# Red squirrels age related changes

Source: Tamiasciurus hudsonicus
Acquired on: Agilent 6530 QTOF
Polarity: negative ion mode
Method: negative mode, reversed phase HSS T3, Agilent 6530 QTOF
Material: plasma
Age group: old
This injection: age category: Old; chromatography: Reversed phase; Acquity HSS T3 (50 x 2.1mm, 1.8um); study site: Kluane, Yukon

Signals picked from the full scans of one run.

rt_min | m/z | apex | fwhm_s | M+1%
22.34 | 478.295 | 1.0e5 | 3 | 25
22.34 | 973.629 | 1.0e4 | 3 | 54
22.35 | 413.271 | 1.4e4 | 3 | 31
22.36 | 590.348 | 1.7e5 | 3 | 30
22.36 | 502.295 | 4.1e4 | 4 | 28
22.36 | 580.320 | 1.9e4 | 4 | 33
22.37 | 251.201 | 2.2e4 | 3 | 15
22.38 | 614.346 | 4.4e4 | 3 | 35
22.39 | 305.179 | 8.8e4 | 6 | 16
22.40 | 551.360 | 7.0e4 | 3 | 33
22.40 | 526.294 | 2.5e4 | 3 | 29
22.42 | 556.319 | 7.5e4 | 6 | 27
22.42 | 566.348 | 1.0e6 | 5 | 30
22.43 | 506.326 | 1.1e4 | 5 | -
22.44 | 478.295 | 6.6e5 | 3 | 25
22.44 | 400.215 | 9.5e3 | 4 | -
22.45 | 425.327 | 1.2e4 | 4 | 29
22.46 | 546.282 | 1.2e4 | 4 | 29
22.47 | 634.334 | 2.6e4 | 7 | 32
22.48 | 271.228 | 4.0e4 | 3 | 18
22.50 | 227.202 | 7.2e4 | 3 | 15
22.50 | 295.190 | 1.8e4 | 3 | 16
22.50 | 327.127 | 1.1e4 | 3 | -
22.51 | 436.284 | 1.7e4 | 3 | 29
22.51 | 616.362 | 1.3e4 | 3 | 38
22.52 | 311.169 | 1.5e4 | 13 | -
22.52 | 581.478 | 1.2e4 | 2 | 39
22.53 | 554.348 | 2.6e5 | 3 | 28
22.53 | 389.248 | 5.7e4 | 3 | 24
22.53 | 399.276 | 4.9e4 | 3 | 23
22.53 | 341.270 | 4.0e4 | 3 | 21
22.53 | 544.317 | 3.8e4 | 3 | 28
22.53 | 622.335 | 1.6e4 | 3 | 33
22.53 | 466.295 | 2.0e4 | 3 | -
22.53 | 415.285 | 1.3e4 | 4 | 28
22.54 | 301.217 | 2.0e4 | 5 | 25
22.55 | 391.287 | 5.5e4 | 14 | 26
22.55 | 526.352 | 3.2e4 | 3 | 24
22.55 | 301.218 | 2.2e4 | 4 | 23
22.56 | 592.363 | 1.2e5 | 3 | 31
22.56 | 582.334 | 1.8e4 | 4 | 32
22.56 | 660.352 | 8.7e3 | 4 | 37
22.57 | 504.310 | 1.8e4 | 3 | 28
22.57 | 438.299 | 1.0e4 | 3 | -
22.58 | 277.218 | 2.5e5 | 3 | 19
22.58 | 345.205 | 2.2e4 | 4 | 21
22.59 | 800.582 | 1.0e4 | 3 | 52
22.60 | 462.300 | 1.9e4 | 3 | 29
22.61 | 568.364 | 3.8e5 | 3 | 30
22.61 | 558.334 | 5.0e4 | 3 | 31
22.61 | 636.352 | 2.3e4 | 3 | 35
22.62 | 480.310 | 5.0e4 | 3 | 29
22.62 | 580.362 | 1.1e4 | 4 | 30
22.63 | 413.306 | 1.4e4 | 3 | 28
22.63 | 321.203 | 1.6e4 | 4 | 20
22.64 | 253.217 | 1.0e5 | 4 | 17
22.64 | 552.368 | 5.4e4 | 3 | 33
22.64 | 542.338 | 1.0e4 | 3 | 29
22.65 | 367.245 | 1.1e4 | 13 | 26
22.65 | 381.260 | 1.0e4 | 11 | 34
22.67 | 417.302 | 1.1e5 | 3 | 30
22.67 | 439.285 | 9.7e3 | 2 | -
22.68 | 301.218 | 6.4e4 | 4 | 21
22.68 | 940.666 | 1.3e4 | 3 | 61
22.68 | 401.291 | 9.2e3 | 3 | 29
22.68 | 558.334 | 6.1e4 | 5 | 29
22.68 | 824.582 | 2.2e4 | 4 | 55
22.68 | 633.493 | 1.9e4 | 4 | 48
22.69 | 568.364 | 7.8e5 | 4 | 30
22.69 | 647.509 | 2.2e4 | 4 | 47
22.70 | 480.311 | 4.8e5 | 3 | 25
22.71 | 241.217 | 2.7e4 | 3 | 19
22.71 | 508.342 | 8.7e3 | 5 | 31
22.73 | 850.597 | 1.8e4 | 2 | 50
22.73 | 327.234 | 2.2e5 | 3 | 23
22.73 | 826.596 | 1.8e4 | 3 | 47
22.73 | 395.222 | 1.4e4 | 3 | 26
22.74 | 303.233 | 5.0e5 | 3 | 21
22.74 | 371.221 | 2.9e4 | 3 | 24
22.74 | 363.208 | 1.6e4 | 2 | 24
22.74 | 629.455 | 1.5e4 | 2 | 44
22.74 | 666.397 | 9.0e3 | 3 | 55
22.75 | 393.263 | 4.8e4 | 3 | 22
22.75 | 339.208 | 4.0e4 | 2 | 20
22.75 | 802.598 | 3.2e4 | 3 | 52
22.75 | 401.291 | 2.8e4 | 3 | 24
22.75 | 605.455 | 2.6e4 | 3 | 42
22.75 | 635.520 | 2.5e4 | 2 | -
22.76 | 279.234 | 2.3e6 | 3 | 21
22.76 | 315.210 | 1.4e5 | 3 | 19
22.76 | 347.221 | 1.2e5 | 4 | 19
22.76 | 581.457 | 8.2e4 | 3 | 39
22.76 | 398.133 | 5.9e4 | 3 | 32
22.76 | 611.508 | 5.0e4 | 4 | 43
22.76 | 625.524 | 3.7e4 | 4 | 46
22.76 | 367.245 | 3.2e4 | 4 | 24
22.76 | 325.239 | 3.2e4 | 3 | 19
22.76 | 559.474 | 2.3e4 | 2 | 37
22.76 | 311.169 | 2.3e4 | 4 | 20
22.76 | 895.633 | 1.8e4 | 3 | 64
